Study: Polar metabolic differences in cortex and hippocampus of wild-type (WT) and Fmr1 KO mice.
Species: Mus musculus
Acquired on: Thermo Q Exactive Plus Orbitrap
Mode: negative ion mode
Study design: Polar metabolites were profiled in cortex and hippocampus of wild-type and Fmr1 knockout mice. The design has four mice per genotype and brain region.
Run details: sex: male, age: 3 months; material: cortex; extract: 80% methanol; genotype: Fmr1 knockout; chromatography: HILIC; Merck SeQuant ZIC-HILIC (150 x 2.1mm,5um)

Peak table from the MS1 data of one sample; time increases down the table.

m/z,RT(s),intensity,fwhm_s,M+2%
220.082,476,9.6e4,13,-
626.195,476,5.9e4,11,-
356.059,476,4.4e4,13,-
548.184,476,3.2e4,11,-
254.698,478,2.1e5,29,-
239.077,478,2.1e5,19,-
107.035,478,1.7e5,6,-
134.864,478,1.0e5,27,-
344.075,478,7.2e4,7,-
227.067,478,4.7e4,16,-
494.119,478,4.7e4,13,-
72.797,478,4.2e4,9,-
308.123,478,3.8e4,13,-
243.027,478,3.2e4,17,-
245.087,478,3.2e4,11,-
234.044,478,3.1e4,11,-
321.002,478,1.4e5,11,-
487.148,478,1.3e5,13,-
439.090,478,8.3e4,13,-
246.057,478,5.4e4,17,-
486.152,478,3.4e4,13,-
164.835,479,3.2e5,18,-
201.802,479,1.6e5,21,-
193.815,479,8.8e4,21,-
158.846,479,7.1e4,17,-
191.067,479,6.4e4,19,-
254.933,479,4.1e4,17,-
126.030,479,3.6e4,11,-
154.014,479,3.4e4,7,-
124.039,479,3.0e4,6,-
653.141,479,3.3e4,14,-
157.036,480,1.4e5,17,-
536.068,480,1.1e5,11,-
345.843,480,5.8e4,6,-
450.030,480,5.5e4,14,-
241.072,480,5.5e4,16,-
230.019,480,5.5e4,16,-
317.112,480,5.3e4,16,-
295.073,480,5.1e4,15,-
153.091,480,4.7e4,6,-
